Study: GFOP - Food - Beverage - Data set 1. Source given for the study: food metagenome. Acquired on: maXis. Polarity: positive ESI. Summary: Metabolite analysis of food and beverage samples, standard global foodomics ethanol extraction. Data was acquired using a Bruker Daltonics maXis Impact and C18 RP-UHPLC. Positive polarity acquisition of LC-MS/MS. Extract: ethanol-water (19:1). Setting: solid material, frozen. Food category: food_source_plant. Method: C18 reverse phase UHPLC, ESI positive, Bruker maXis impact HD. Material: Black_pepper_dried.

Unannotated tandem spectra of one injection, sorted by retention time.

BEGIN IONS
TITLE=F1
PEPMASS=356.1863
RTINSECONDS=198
72.082 4
226.100 10
242.088 4
248.078 4
255.099 3
257.118 12
265.087 7
279.102 3
280.108 20
281.115 7
283.102 4
284.100 7
285.112 15
286.119 4
296.105 15
311.128 15
312.129 4
356.186 100
END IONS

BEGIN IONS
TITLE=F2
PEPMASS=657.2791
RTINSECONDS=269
121.064 1
145.026 2
177.054 13
178.056 1
207.063 4
208.070 1
311.085 1
314.138 7
315.138 2
336.122 5
337.121 1
342.131 100
343.134 18
344.148 7
END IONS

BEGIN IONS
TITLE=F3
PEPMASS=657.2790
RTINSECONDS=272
121.063 3
145.027 5
177.055 100
178.057 10
314.139 30
315.142 7
328.119 7
329.124 2
336.123 2
342.130 34
343.136 4
344.114 2
344.149 15
345.154 4
461.173 2
479.181 4
480.184 2
481.196 2
END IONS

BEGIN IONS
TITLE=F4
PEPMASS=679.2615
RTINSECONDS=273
314.147 5
336.119 32
337.124 13
342.132 6
366.133 100
367.133 17
368.152 5
384.148 4
677.210 11
END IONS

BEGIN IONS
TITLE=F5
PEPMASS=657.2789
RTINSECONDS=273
121.063 4
143.051 2
145.029 8
177.054 100
178.057 11
314.138 24
315.143 6
328.120 21
329.122 4
336.114 4
342.132 50
343.138 12
344.149 20
345.153 4
366.134 2
462.154 5
479.188 4
655.254 2
END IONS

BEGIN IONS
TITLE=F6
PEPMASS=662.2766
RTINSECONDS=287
284.125 3
324.120 4
342.130 100
343.135 21
344.140 3
622.025 16
END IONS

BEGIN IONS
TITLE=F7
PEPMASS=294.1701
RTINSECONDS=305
103.055 15
117.067 3
131.049 42
132.051 6
135.045 100
136.047 13
137.059 4
161.059 27
162.063 4
276.163 6
END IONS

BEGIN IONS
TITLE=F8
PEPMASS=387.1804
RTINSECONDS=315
133.064 5
135.044 100
136.048 15
149.058 7
151.076 4
161.059 7
166.059 8
173.059 5
180.076 5
181.086 54
182.089 7
189.091 5
195.100 6
207.101 10
229.108 6
354.152 7
355.146 4
370.200 5
END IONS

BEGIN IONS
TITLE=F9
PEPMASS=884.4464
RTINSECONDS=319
310.141 100
311.145 18
312.148 2
328.152 18
329.155 3
597.294 3
598.296 1
END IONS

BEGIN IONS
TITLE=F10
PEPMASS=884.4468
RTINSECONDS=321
310.141 100
311.145 18
312.149 2
328.152 14
329.155 3
597.293 3
598.298 1
END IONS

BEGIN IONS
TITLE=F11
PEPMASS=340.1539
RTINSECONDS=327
93.069 2
103.053 5
113.083 3
121.064 32
131.049 41
135.044 100
136.048 8
137.059 2
141.069 2
147.045 3
161.059 20
166.124 2
169.065 2
173.059 2
175.036 4
177.054 3
203.070 2
340.153 5
END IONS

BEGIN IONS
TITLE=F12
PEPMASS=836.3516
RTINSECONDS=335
294.110 100
295.113 17
296.118 2
312.120 15
313.123 3
435.667 2
436.169 1
565.231 3
566.234 1
END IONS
